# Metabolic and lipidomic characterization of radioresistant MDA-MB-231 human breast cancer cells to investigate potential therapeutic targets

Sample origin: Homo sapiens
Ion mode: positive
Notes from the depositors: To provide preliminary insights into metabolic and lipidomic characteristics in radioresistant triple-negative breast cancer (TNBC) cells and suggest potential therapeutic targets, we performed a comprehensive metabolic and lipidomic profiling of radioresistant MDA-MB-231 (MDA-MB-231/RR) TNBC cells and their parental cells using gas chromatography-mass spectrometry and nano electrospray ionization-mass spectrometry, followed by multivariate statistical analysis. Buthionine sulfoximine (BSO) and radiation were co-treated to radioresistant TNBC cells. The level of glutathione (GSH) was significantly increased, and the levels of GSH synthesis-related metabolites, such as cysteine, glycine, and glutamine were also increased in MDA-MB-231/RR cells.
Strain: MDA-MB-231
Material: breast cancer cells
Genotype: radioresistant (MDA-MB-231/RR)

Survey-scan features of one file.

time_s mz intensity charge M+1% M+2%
1 1011.3 1.3e5 - - -
1 818.2 3.6e4 - - -
2 1013.2 6.6e4 1 42 -
2 1010.3 4.6e4 - - -
2 1009.5 4.1e4 - - -
2 816.5 3.4e4 - - -
3 732.7 6.0e4 - - -
3 761.7 5.5e4 - - -
3 786.0 4.4e4 - - -
3 758.3 3.5e4 - - -
3 802.5 8.0e4 - - -
3 720.4 4.5e4 1 40 -
4 1012.5 8.2e4 - - -
4 788.5 6.2e4 - - -
4 758.8 3.3e4 - - -
5 1010.6 6.6e4 - - -
5 507.6 5.2e4 - - -
5 760.7 8.1e4 - - -
5 803.3 6.1e4 - - -
5 506.6 1.3e5 - - -
5 761.5 6.0e4 - - -
5 786.0 4.4e4 - - -
6 800.6 6.4e4 - - -
6 818.4 4.2e4 - - -
6 786.6 1.1e5 - - -
6 760.5 1.1e5 - - -
6 804.1 4.7e4 - - -
7 732.5 5.6e4 - - -
7 1009.1 3.8e4 - - -
7 759.4 3.7e4 - - -
7 758.6 3.5e4 - - -
7 595.1 3.5e4 - - -
7 507.6 6.1e4 1 44 -
7 732.6 6.0e4 - - -
7 801.4 5.9e4 - - -
7 804.0 5.5e4 - - -
8 1012.2 8.9e4 - - -
8 785.9 4.8e4 - - -
8 1009.2 3.7e4 - - -
8 1011.0 1.1e5 - - -
8 800.8 6.8e4 - - -
8 786.3 7.2e4 - - -
9 803.1 8.4e4 - - -
9 761.5 5.4e4 - - -
9 758.5 4.2e4 - - -
9 789.3 3.9e4 - - -
9 787.1 1.2e5 - - -
9 784.7 3.9e4 - - -
9 733.5 3.6e4 - - -
9 734.5 3.5e4 - - -
10 819.0 5.1e4 - - -
10 804.2 5.0e4 - - -
10 785.5 3.4e4 - - -
10 506.6 1.4e5 - - -
10 1013.4 5.4e4 - - -
10 786.1 5.0e4 - - -
10 803.7 4.6e4 - - -
10 1010.5 4.4e4 - - -
10 594.7 3.9e4 - - -
11 760.6 1.1e5 - - -
11 803.0 9.2e4 - - -
11 762.4 3.5e4 - - -
11 784.7 3.5e4 - - -
11 803.8 5.3e4 - - -
11 802.0 5.6e4 - - -
11 532.3 3.7e4 - - -
11 1009.4 3.5e4 - - -
11 1013.7 3.5e4 - - -
12 1012.2 9.5e4 - - -
12 786.5 9.1e4 - - -
12 732.5 5.7e4 - - -
12 1013.1 6.0e4 - - -
12 720.5 3.8e4 1 55 -
12 1012.4 8.9e4 1 63 -
12 800.7 6.7e4 - - -
12 788.2 6.7e4 1 58 -
12 1009.3 3.6e4 1 79 -
13 761.5 4.9e4 1 56 -
13 506.6 1.2e5 - - -
13 786.9 1.0e5 - - -
13 786.9 8.4e4 - - -
13 804.2 4.6e4 - - -
13 787.4 8.0e4 1 64 -
13 758.6 3.8e4 - - -
13 594.9 4.1e4 - - -
13 1012.8 4.6e4 1 72 -
14 593.0 3.5e4 1 41 -
14 732.5 4.4e4 - - -
14 802.0 5.7e4 - - -
14 760.0 5.3e4 - - -
14 1010.3 4.2e4 - - -
14 788.1 5.9e4 - - -
14 786.7 9.7e4 - - -
14 1011.7 9.7e4 - - -
14 788.5 5.7e4 - - -
15 1013.3 5.2e4 - - -
15 1011.3 1.1e5 - - -
15 803.0 8.5e4 - - -
15 760.5 9.8e4 - - -
15 1010.7 7.4e4 - - -
15 800.4 5.1e4 - - -
15 758.7 3.7e4 - - -
16 786.3 7.6e4 - - -
16 818.8 4.0e4 - - -
16 734.5 3.5e4 - - -
16 819.1 4.9e4 - - -
16 732.7 4.2e4 - - -
16 803.0 8.4e4 - - -
17 506.6 1.0e5 - - -
17 1010.9 8.0e4 - - -
17 1011.9 6.9e4 - - -
18 732.5 4.9e4 1 51 -
18 720.4 3.5e4 1 70 -
19 1009.2 3.8e4 - - -
19 1010.6 5.5e4 - - -
19 787.2 9.6e4 - - -
19 1013.6 4.0e4 1 48 -
19 506.6 1.2e5 - - -
19 819.9 3.3e4 - - -
19 1009.5 3.7e4 - - -
19 507.6 5.6e4 - - -
20 1013.2 5.0e4 - - -
20 733.5 3.3e4 - - -
20 506.6 1.3e5 - - -
20 785.8 3.3e4 - - -
20 802.9 8.3e4 - - -
20 758.6 3.4e4 - - -
20 787.6 6.6e4 1 72 -
20 761.8 4.6e4 - - -
20 720.4 3.9e4 - - -
20 594.8 3.5e4 - - -
20 800.2 4.4e4 - - -
21 818.2 3.3e4 - - -
21 732.5 7.1e4 - - -
21 803.4 6.8e4 - - -
21 760.5 1.0e5 - - -
21 803.7 5.2e4 - - -
21 1011.3 1.1e5 - - -
21 746.5 3.3e4 1 66 -
22 1012.4 9.4e4 - - -
22 761.2 4.8e4 - - -
22 819.0 4.4e4 - - -
22 801.5 5.2e4 - - -
23 802.8 8.2e4 - - -
23 594.7 4.2e4 1 43 -
23 803.1 8.0e4 - - -
23 785.8 4.2e4 - - -
23 762.5 3.4e4 1 57 -
23 1012.1 9.9e4 - - -
23 1011.0 8.7e4 - - -
23 787.2 9.5e4 - - -
23 1011.6 1.0e5 - - -
23 732.6 5.1e4 - - -
24 803.5 7.2e4 - - -
24 1009.2 3.6e4 - - -
24 819.0 5.3e4 - - -
24 804.2 5.0e4 1 50 -
24 1010.2 4.3e4 - - -
24 818.3 3.5e4 - - -
24 758.7 3.4e4 - - -
24 1013.2 6.0e4 - - -
24 761.6 5.5e4 - - -
24 788.6 5.9e4 - - -
24 532.3 3.5e4 - - -
24 762.0 3.7e4 - - -
25 760.5 1.1e5 - - -
25 819.3 4.3e4 - - -
25 758.7 4.3e4 - - -
25 802.8 7.6e4 - - -
25 786.6 1.1e5 - - -
25 803.0 8.4e4 - - -
25 1010.3 3.7e4 - - -
26 782.5 3.3e4 1 74 -
26 801.2 6.5e4 - - -
26 507.6 5.2e4 - - -
26 595.0 4.2e4 - - -
26 758.9 3.4e4 - - -
26 788.3 5.3e4 - - -
26 788.3 6.6e4 - - -
26 800.3 4.5e4 - - -
26 1013.3 5.1e4 - - -
26 761.9 3.6e4 - - -
27 818.5 3.4e4 - - -
27 784.6 3.4e4 - - -
27 734.6 3.4e4 1 60 -
27 800.9 7.2e4 - - -
27 720.4 4.5e4 1 56 -
27 758.5 3.8e4 - - -
27 1012.0 6.8e4 - - -
27 787.8 7.0e4 - - -
27 761.6 5.5e4 - - -
27 532.1 3.4e4 - - -
27 1013.6 4.1e4 1 38 -
27 803.8 6.0e4 - - -
28 801.5 6.1e4 - - -
28 732.5 5.5e4 - - -
28 818.9 5.0e4 - - -
28 507.6 6.2e4 - - -
28 758.5 4.2e4 - - -
28 720.3 4.0e4 - - -
28 803.8 5.9e4 - - -
29 801.1 5.6e4 - - -
29 818.5 4.1e4 - - -
29 787.3 9.2e4 - - -
29 1011.5 1.1e5 1 73 -
29 1013.9 3.3e4 - - -
29 803.0 8.8e4 - - -
29 1010.8 7.7e4 1 101 -
29 761.2 5.2e4 - - -
29 594.7 3.9e4 - - -
30 720.3 4.3e4 - - -
30 761.5 6.1e4 - - -
30 802.0 4.9e4 - - -
30 759.8 4.1e4 - - -
30 1011.3 1.2e5 - - -
30 734.5 3.8e4 - - -
30 788.9 4.7e4 - - -
30 507.4 4.0e4 - - -
31 592.9 3.6e4 - - -
31 802.4 7.6e4 - - -
31 804.2 4.7e4 - - -
31 758.2 3.4e4 - - -
31 1010.8 8.8e4 1 76 -
31 760.5 1.1e5 - - -
31 818.9 5.1e4 - - -
31 506.6 1.3e5 - - -
31 786.8 1.1e5 - - -
31 800.8 6.9e4 - - -
31 802.7 6.6e4 - - -
32 732.5 5.3e4 - - -
32 785.6 3.4e4 - - -
32 761.7 5.0e4 - - -
32 785.4 3.6e4 - - -
32 507.7 5.3e4 - - -
32 786.1 6.5e4 - - -
32 787.7 8.1e4 - - -
32 1012.3 7.9e4 1 77 -
32 800.8 7.2e4 - - -
32 784.6 3.3e4 - - -
33 803.3 8.2e4 1 71 -
33 785.4 3.7e4 - - -
33 746.4 3.3e4 - - -
33 760.6 9.3e4 - - -
33 786.3 6.2e4 - - -
33 800.0 3.5e4 - - -
33 761.5 5.3e4 - - -
33 800.4 4.8e4 - - -
33 789.2 3.7e4 - - -
33 786.7 9.9e4 - - -
33 732.5 4.8e4 - - -
34 758.7 3.8e4 - - -
34 768.6 3.4e4 - - -
34 1011.7 1.1e5 - - -
34 595.0 3.4e4 - - -
34 1010.9 8.7e4 - - -
34 507.7 3.8e4 - - -
35 1012.7 5.7e4 - - -
35 720.4 3.9e4 - - -
35 817.3 3.8e4 - - -
35 746.4 3.8e4 - - -
35 787.2 1.0e5 - - -
35 1012.3 8.1e4 - - -
35 802.5 7.9e4 - - -
35 818.5 4.2e4 - - -
35 532.1 3.4e4 - - -
36 802.0 6.3e4 - - -
37 1011.9 7.1e4 - - -
37 804.3 4.9e4 - - -
37 819.2 4.4e4 - - -
37 784.8 3.6e4 - - -
37 507.3 3.4e4 - - -
37 803.0 9.1e4 - - -
37 720.3 4.2e4 - - -
37 819.7 3.4e4 - - -
38 788.4 6.1e4 - - -
38 761.4 5.9e4 - - -
38 785.9 3.7e4 - - -
38 762.0 3.5e4 - - -
38 732.5 5.8e4 - - -
38 734.6 3.4e4 1 55 -
38 1010.6 6.0e4 - - -
38 1010.2 3.8e4 - - -
38 594.8 3.5e4 - - -
38 789.3 3.4e4 - - -
38 818.2 3.3e4 - - -
39 803.4 7.5e4 1 65 -
39 787.4 7.6e4 - - -
39 578.7 3.6e4 - - -
39 1012.4 9.4e4 - - -
39 732.5 5.4e4 - - -
39 786.0 4.6e4 - - -
40 758.5 4.2e4 1 67 -
40 801.9 5.6e4 - - -
40 758.8 3.5e4 - - -
40 1012.8 6.8e4 - - -
40 787.7 9.1e4 1 51 -
40 802.7 7.4e4 - - -
40 818.8 4.6e4 1 58 -
40 784.5 3.3e4 - - -
41 1013.3 4.4e4 - - -
41 1011.0 1.0e5 - - -
41 758.2 3.7e4 - - -
42 1012.3 8.7e4 - - -
42 768.4 3.4e4 - - -
42 609.3 3.5e4 - - -
42 786.9 9.9e4 1 76 -
42 1013.7 4.0e4 1 52 -
42 786.5 8.5e4 - - -
42 800.7 6.5e4 - - -
42 1012.1 8.9e4 - - -
42 804.1 5.6e4 1 40 -
42 594.8 3.7e4 - - -
43 507.7 4.4e4 1 51 -
43 733.5 3.5e4 - - -
43 760.5 1.0e5 1 60 -
43 819.0 4.6e4 - - -
43 1010.4 4.2e4 - - -
43 746.5 3.8e4 - - -
43 802.9 8.7e4 - - -
43 720.6 4.4e4 - - -
43 760.6 1.1e5 - - -
43 610.8 3.4e4 - - -
44 507.6 5.7e4 1 38 -
44 532.1 4.1e4 - - -
44 803.8 6.1e4 - - -
44 594.7 3.4e4 - - -
44 563.0 3.3e4 - - -
44 1011.8 9.9e4 - - -
44 746.5 3.5e4 - - -
45 532.1 3.4e4 - - -
45 802.4 7.3e4 - - -
45 800.3 4.2e4 - - -
45 1013.6 3.9e4 1 41 -
45 1036.4 3.3e4 - - -
45 758.7 4.3e4 - - -
45 786.0 4.1e4 - - -
45 786.5 1.0e5 - - -
45 786.9 1.1e5 1 60 -
46 788.0 6.9e4 1 59 -
46 803.2 7.1e4 - - -
46 1012.6 7.3e4 - - -
47 1010.5 5.4e4 - - -
47 788.7 4.3e4 - - -
47 804.7 3.4e4 1 49 -
47 1011.0 9.7e4 - - -
47 803.2 8.0e4 - - -
47 802.2 4.7e4 - - -
47 759.1 3.5e4 - - -
47 720.0 3.4e4 - - -
47 786.0 5.0e4 - - -
47 1010.1 3.3e4 - - -
47 506.6 1.3e5 1 47 22
47 802.9 8.7e4 - - -
48 746.5 3.6e4 - - -
48 532.3 3.4e4 - - -
48 761.5 6.3e4 - - -
48 720.4 4.8e4 - - -
48 608.9 3.5e4 - - -
48 608.8 3.4e4 - - -
48 1012.3 8.9e4 - - -
48 610.9 3.3e4 - - -
49 609.3 3.5e4 - - -
49 1013.2 5.0e4 - - -
49 507.3 4.2e4 - - -
49 786.6 1.1e5 - - -
49 1011.4 1.2e5 - - -
49 803.5 7.3e4 - - -
49 1009.4 3.6e4 - - -
49 785.8 3.5e4 - - -
50 760.5 1.1e5 1 49 -
50 1010.5 4.6e4 - - -
50 758.5 4.3e4 - - -
50 800.1 4.1e4 - - -
50 734.5 3.3e4 - - -
50 819.0 5.2e4 - - -
50 786.4 8.5e4 - - -
50 800.5 6.1e4 - - -
50 1010.9 7.6e4 - - -
50 760.7 9.2e4 - - -
50 758.7 3.6e4 1 67 -
50 732.5 5.4e4 1 57 -
50 818.4 3.3e4 - - -
51 506.6 1.2e5 1 45 -
51 801.1 7.1e4 - - -
51 1011.6 1.1e5 - - -
51 787.3 9.3e4 - - -
51 804.5 4.2e4 - - -
51 800.2 3.9e4 - - -
51 802.5 7.1e4 - - -
51 761.5 6.2e4 1 53 -
51 785.7 3.7e4 - - -
51 789.2 3.6e4 - - -
52 1013.3 5.6e4 - - -
52 800.4 5.2e4 - - -
52 819.2 4.4e4 - - -
52 803.1 8.6e4 - - -
52 802.9 8.8e4 - - -
52 746.5 3.7e4 - - -
52 578.4 3.5e4 - - -
52 758.6 4.6e4 - - -
